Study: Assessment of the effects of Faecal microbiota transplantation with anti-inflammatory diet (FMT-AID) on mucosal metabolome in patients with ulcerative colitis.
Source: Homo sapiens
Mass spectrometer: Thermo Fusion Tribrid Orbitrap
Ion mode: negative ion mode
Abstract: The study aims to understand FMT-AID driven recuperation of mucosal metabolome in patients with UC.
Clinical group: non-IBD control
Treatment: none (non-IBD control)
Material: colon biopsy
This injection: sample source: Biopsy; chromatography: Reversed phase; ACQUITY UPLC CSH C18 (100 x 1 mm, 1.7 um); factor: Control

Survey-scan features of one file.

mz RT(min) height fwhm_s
138.9801 6.67 1.3e4 314
327.0724 6.67 1.3e4 30
141.0556 6.67 1.2e4 131
379.0122 6.67 1.1e4 9
280.0829 6.67 1.0e4 28
450.0802 6.67 9.3e3 96
339.1661 6.67 9.0e3 9
233.1031 6.67 8.9e3 12
333.0428 6.67 8.3e3 25
231.8714 6.67 7.6e3 62
248.0777 6.67 7.4e3 50
197.9632 6.67 6.5e3 20
167.0713 6.67 5.7e3 20
84.9905 6.67 5.1e3 12
402.1343 6.70 6.3e4 12
385.8738 6.70 1.2e4 131
324.5294 6.70 9.2e3 73
316.8876 6.70 7.4e3 89
131.9473 6.70 5.5e3 18
119.9468 6.73 2.7e4 60
256.0804 6.73 1.7e4 12
224.9993 6.73 9.1e3 122
184.9930 6.73 7.1e3 69
535.0376 6.73 7.0e3 76
159.0662 6.76 1.1e5 270
304.9141 6.76 6.5e4 227
456.2467 6.76 1.5e4 7
332.1254 6.76 1.5e4 9
174.9605 6.76 1.0e4 35
437.2042 6.76 9.0e3 7
311.9346 6.76 8.8e3 66
174.9819 6.76 6.7e3 55
159.8937 6.76 6.4e3 20
385.8677 6.76 5.6e3 14
129.9756 6.79 1.0e5 66
91.0132 6.79 4.1e4 9
149.0243 6.79 3.8e4 23
112.9990 6.79 2.8e4 18
211.9181 6.79 1.2e4 224
254.9171 6.79 1.1e4 217
88.0119 6.79 8.4e3 103
342.1673 6.79 6.5e3 11
150.9828 6.79 5.9e3 14
255.1140 6.82 3.9e4 9
435.1340 6.82 2.6e4 55
325.5372 6.82 2.1e4 119
229.8743 6.82 1.8e4 183
582.8810 6.82 9.6e3 51
135.9019 6.82 7.2e3 11
658.9867 6.82 5.3e3 18
743.4064 6.85 3.6e4 9
662.1578 6.85 2.4e4 92
205.0983 6.85 2.3e4 9
327.1177 6.85 1.6e4 9
326.2088 6.85 1.2e4 9
118.0409 6.85 6.4e3 23
109.0293 6.85 5.9e3 25
146.9232 6.88 3.7e4 28
385.2459 6.88 2.0e4 11
303.0447 6.88 1.3e4 21
215.0926 6.88 1.2e4 90
174.9602 6.88 8.0e3 18
413.2045 6.88 6.6e3 7
91.0133 6.91 4.3e4 7
333.1128 6.91 1.7e4 9
254.9392 6.91 8.6e3 23
114.0559 6.91 5.6e3 14
172.0614 6.91 5.3e3 14
434.1306 6.94 1.3e5 57
177.0404 6.94 1.7e4 531
229.1195 6.94 8.0e3 9
116.9424 6.94 7.8e3 71
90.9933 6.97 3.8e4 9
177.9570 6.97 2.0e4 202
154.0145 6.97 1.8e4 215
330.1673 6.97 1.3e4 9
344.1829 6.97 1.3e4 14
320.8865 6.97 6.7e3 18
111.0450 6.97 6.4e3 18
174.9299 6.97 6.0e3 16
652.2953 7.00 2.5e4 11
446.2081 7.00 1.4e4 7
784.1505 7.00 8.7e3 99
458.0777 7.00 8.0e3 30
139.0035 7.00 7.9e3 78
356.9242 7.00 7.7e3 34
568.7729 7.00 6.3e3 16
112.0038 7.00 6.2e3 39
327.8594 7.00 5.9e3 20
104.9537 7.03 2.3e4 229
356.1466 7.03 1.9e4 16
174.9514 7.03 1.8e4 247
166.9243 7.03 1.7e4 225
316.1880 7.03 1.7e4 9
324.0583 7.03 1.3e4 27
90.7730 7.03 7.9e3 18
181.9766 7.03 7.0e3 51
462.1498 7.03 6.3e3 9
336.8908 7.03 5.5e3 21
153.0556 7.03 5.2e3 27
394.1622 7.05 1.0e5 12
246.9681 7.05 1.6e4 94
363.1200 7.05 1.5e4 11
784.4946 7.05 1.5e4 9
349.1196 7.05 1.3e4 11
204.0302 7.05 9.5e3 25
174.9604 7.05 9.2e3 25
383.1925 7.05 7.8e3 7
358.1986 7.08 1.4e4 7
228.9603 7.08 1.3e4 144
362.9411 7.08 9.8e3 98
246.9366 7.08 8.1e3 126
200.9864 7.08 7.7e3 51
95.0249 7.08 7.6e3 66
359.8713 7.08 6.8e3 18
426.5609 7.08 6.5e3 14
234.9119 7.08 5.6e3 14
615.3475 7.11 6.1e4 7
241.1195 7.11 4.9e4 12
91.0132 7.11 4.0e4 9
544.2779 7.11 2.3e4 12
219.1140 7.11 1.1e4 7
330.8994 7.11 6.8e3 34
241.0653 7.11 6.5e3 16
226.9661 7.14 4.0e4 90
219.9516 7.14 1.6e4 156
212.9976 7.14 6.3e3 12
146.9232 7.17 3.8e4 14
421.1368 7.17 2.2e4 9
135.0450 7.17 1.4e4 154
121.9439 7.17 9.9e3 103
394.8916 7.17 8.4e3 138
252.9035 7.17 8.4e3 94
127.0035 7.17 6.4e3 12
244.9479 7.17 5.2e3 12
175.9594 7.20 4.0e4 256
90.9947 7.20 3.3e4 9
159.9792 7.20 1.7e4 67
130.9835 7.20 1.7e4 110
233.0068 7.20 1.3e4 16
89.0152 7.20 1.1e4 14
177.0557 7.20 7.1e3 14
148.9496 7.20 6.7e3 20
137.0355 7.20 6.5e3 60
145.0505 7.23 2.2e4 37
243.1351 7.23 2.0e4 12
373.2095 7.23 1.8e4 7
116.9308 7.23 1.0e4 44
257.1033 7.23 8.8e3 14
91.0133 7.26 3.9e4 16
193.0142 7.26 1.5e4 53
278.1148 7.26 1.4e4 9
199.0588 7.26 1.3e4 11
310.1411 7.26 1.2e4 7
232.9319 7.26 7.2e3 53
292.9869 7.26 6.9e3 35
659.2535 7.26 6.9e3 12
324.8823 7.26 6.4e3 18
495.2099 7.29 8.3e4 11
144.0454 7.29 7.8e4 20
460.2416 7.29 5.0e4 9
293.1145 7.29 3.9e4 12
653.3158 7.29 1.9e4 7
271.9295 7.29 9.8e3 181
326.9039 7.29 8.6e3 167
195.0663 7.29 7.9e3 25
351.9049 7.29 7.1e3 69
73.0293 7.29 6.4e3 27
237.0617 7.29 5.9e3 25
240.9030 7.29 5.8e3 12
746.3373 7.32 2.4e4 11
199.0070 7.32 1.3e4 209
222.9502 7.32 1.1e4 98
145.0617 7.32 9.8e3 179
701.3006 7.32 9.2e3 9
203.9461 7.32 6.1e3 12
180.8996 7.32 5.4e3 14
336.8908 7.32 5.2e3 18
744.3905 7.35 6.3e4 12
160.9761 7.35 2.0e4 82
306.9378 7.35 1.2e4 101
448.1463 7.35 1.1e4 43
202.9610 7.35 9.2e3 96
167.0349 7.35 8.2e3 48
263.1039 7.35 7.7e3 9
230.9559 7.38 6.4e4 229
659.3053 7.38 1.8e4 9
406.1357 7.38 1.7e4 124
288.9367 7.38 1.7e4 90
528.2677 7.38 1.6e4 7
330.2037 7.38 1.1e4 25
506.1894 7.38 8.8e3 9
173.1043 7.38 7.7e3 28
258.9602 7.38 7.4e3 99
208.0545 7.38 7.1e3 32
387.1147 7.38 5.6e3 11
90.9936 7.41 3.9e4 12
294.9538 7.41 2.4e4 96
321.0945 7.41 2.3e4 14
280.9384 7.41 2.0e4 85
391.1990 7.41 1.9e4 7
203.0925 7.41 1.6e4 11
112.9719 7.41 9.1e3 83
173.1183 7.41 8.3e3 147
139.0399 7.41 7.2e3 85
181.0506 7.41 6.7e3 23
845.8871 7.44 3.8e4 5
256.0287 7.44 3.2e4 82
436.1729 7.44 3.0e4 12
440.8891 7.44 2.6e4 165
228.0643 7.44 1.4e4 76
180.0336 7.44 1.4e4 108
208.0616 7.44 1.2e4 9
130.0589 7.44 1.1e4 355
113.0606 7.44 1.0e4 197
330.9209 7.44 8.2e3 92
229.0120 7.44 6.6e3 50
226.0650 7.44 6.5e3 62
126.0308 7.47 2.3e4 504
248.1042 7.47 2.1e4 9
146.9829 7.47 7.5e3 62
520.9104 7.47 5.9e3 20
150.9823 7.47 5.9e3 41
186.1135 7.50 1.1e5 11
152.9784 7.50 4.0e4 281
174.0020 7.50 3.4e4 75
508.8766 7.50 1.9e4 142
300.1931 7.50 1.8e4 14
275.1039 7.50 1.6e4 12
346.0869 7.53 2.5e4 18
473.2254 7.53 2.2e4 7
202.0721 7.53 8.0e3 64
174.0560 7.53 7.7e3 14
168.9906 7.53 6.1e3 34
320.8865 7.53 5.5e3 16
374.9066 7.53 5.0e3 11
319.0956 7.56 4.9e4 20
91.0133 7.56 3.3e4 20
196.9852 7.56 2.1e4 41
346.1146 7.56 1.6e4 14
340.2243 7.56 1.5e4 9
373.1506 7.56 1.1e4 14
184.9503 7.56 8.5e3 96
330.8994 7.56 8.5e3 51
270.9710 7.56 7.9e3 37
514.2998 7.59 5.8e4 7
91.0129 7.59 4.0e4 21
90.9934 7.59 3.9e4 5
247.1189 7.59 3.5e4 11
209.0456 7.59 3.0e4 11
256.9553 7.59 2.9e4 225
233.0432 7.59 1.4e4 11
224.0565 7.59 1.4e4 11
314.2088 7.59 1.0e4 11
576.8641 7.59 1.0e4 142
181.9917 7.62 4.3e4 87
322.8870 7.62 1.4e4 167
360.0661 7.62 9.4e3 14
147.0450 7.62 9.0e3 12
218.9635 7.62 8.5e3 114
102.9486 7.62 5.5e3 14
616.3316 7.65 9.1e4 11
204.0666 7.65 4.5e4 11
112.0402 7.65 8.5e3 16
283.1189 7.68 8.6e4 16
674.3733 7.68 3.3e4 7
357.2146 7.68 1.1e4 20
261.1345 7.68 7.5e3 9
115.9224 7.68 6.6e3 12
188.0352 7.68 5.8e3 25
142.9248 7.68 5.6e3 7
781.3475 7.71 3.2e4 5
342.0597 7.71 1.5e4 218
206.0823 7.71 1.1e4 16
249.9640 7.71 6.8e3 23
90.7732 7.71 5.5e3 14
179.0349 7.73 1.2e5 12
348.1931 7.73 3.2e4 7
247.0824 7.73 1.9e4 12
89.0256 7.73 1.4e4 32
247.0225 7.73 1.4e4 12
358.1986 7.73 1.3e4 12
228.9941 7.73 1.2e4 62
251.0537 7.73 1.1e4 7
184.0979 7.73 1.1e4 25
174.9604 7.73 8.4e3 16
163.0611 7.73 6.2e3 12
378.9186 7.76 6.4e4 169
238.9130 7.76 1.7e4 115
338.1724 7.76 1.7e4 9
391.1988 7.76 1.6e4 9
674.3527 7.76 1.4e4 7
342.2400 7.76 1.4e4 16
252.9035 7.76 6.8e3 25
237.0617 7.76 6.0e3 12
91.0012 7.79 3.0e4 12
195.0639 7.79 2.2e4 12
345.1193 7.79 1.7e4 7
164.0352 7.79 1.5e4 50
364.1880 7.79 1.1e4 11
311.9346 7.79 7.5e3 75
138.0195 7.82 1.1e5 11
270.0960 7.82 6.1e4 11
287.0861 7.82 1.3e4 11
441.2357 7.82 1.2e4 11
338.0835 7.82 1.2e4 9
89.0340 7.82 8.8e3 9
243.1239 7.82 7.8e3 14
302.0339 7.82 7.3e3 11
90.9938 7.85 4.0e4 20
334.1873 7.85 3.9e4 7
449.2044 7.85 3.4e4 7
182.9886 7.85 2.2e4 62
189.0768 7.85 1.5e4 18
196.0251 7.85 1.3e4 14
299.9244 7.85 1.0e4 133
221.0103 7.85 9.6e3 128
369.0829 7.85 9.0e3 16
497.3347 7.85 7.6e3 7
236.9296 7.85 6.9e3 25
218.9970 7.85 6.1e3 34
174.9299 7.85 5.9e3 20
233.1296 7.88 8.8e4 11
397.2458 7.88 1.3e4 16
246.0624 7.88 8.8e3 16
187.9418 7.88 8.7e3 110
245.1032 7.88 6.7e3 18
139.0035 7.88 6.5e3 32
73.0293 7.88 6.4e3 27
178.0509 7.88 6.1e3 23
162.9337 7.88 5.9e3 12
91.0127 7.91 3.4e4 18
443.2878 7.91 2.7e4 7
438.9791 7.91 1.8e4 51
244.1192 7.91 1.2e4 11
324.5294 7.91 7.3e3 37
114.0559 7.91 7.3e3 67
180.0666 7.91 7.2e3 16
234.9119 7.91 5.9e3 23
299.2594 7.91 5.5e3 23
410.0470 7.91 5.3e3 16
275.1039 7.94 3.4e4 9
393.1095 7.94 1.4e4 36
154.9961 7.94 8.1e3 66
520.9104 7.94 7.0e3 20
91.0990 7.94 5.6e3 20
446.9061 7.97 3.2e4 144
174.9605 7.97 8.7e3 25
576.3153 7.97 7.0e3 7
195.0299 7.97 7.0e3 18
102.9377 7.97 6.1e3 39
176.0353 7.97 6.0e3 18
322.1145 8.00 3.6e4 204
127.0763 8.00 3.2e4 28
102.9486 8.00 5.6e3 16
515.2837 8.03 6.3e4 9
304.0804 8.03 2.9e4 12
247.1453 8.03 2.3e4 9
305.1509 8.03 1.9e4 9
175.0975 8.03 1.6e4 27
452.9230 8.03 1.3e4 131
390.8744 8.03 8.8e3 117
160.0695 8.03 7.5e3 16
197.0431 8.03 5.5e3 18
227.0926 8.06 5.1e4 11
168.0301 8.06 3.0e4 20
269.1033 8.06 2.2e4 16
204.9566 8.06 2.1e4 74
289.9343 8.06 9.8e3 154
181.0142 8.06 8.7e3 92
145.9416 8.06 8.6e3 121
225.1133 8.06 8.6e3 82
153.0031 8.06 8.5e3 73
297.2436 8.06 7.8e3 25
333.1559 8.06 6.4e3 7
115.0035 8.06 6.0e3 76
109.0293 8.06 5.9e3 14
365.1285 8.06 5.8e3 12
231.5533 8.06 5.2e3 27
151.0399 8.09 4.6e4 110
197.0819 8.09 3.3e4 11
260.9164 8.09 2.9e4 147
514.8935 8.09 1.9e4 142
300.9024 8.09 1.2e4 165
349.9068 8.09 1.2e4 99
248.0777 8.09 9.5e3 60
207.9676 8.09 9.4e3 34
173.5398 8.09 9.4e3 7
424.1549 8.09 7.1e3 7
266.5379 8.09 6.6e3 18
178.9573 8.09 6.5e3 25
210.0408 8.09 6.1e3 20
240.0807 8.09 5.6e3 11
199.0612 8.09 5.5e3 12
248.9606 8.12 1.0e5 172
316.9481 8.12 6.2e4 144
154.9740 8.12 3.3e4 124
217.1082 8.12 3.1e4 11
385.1619 8.12 3.0e4 9
204.9813 8.12 2.6e4 137
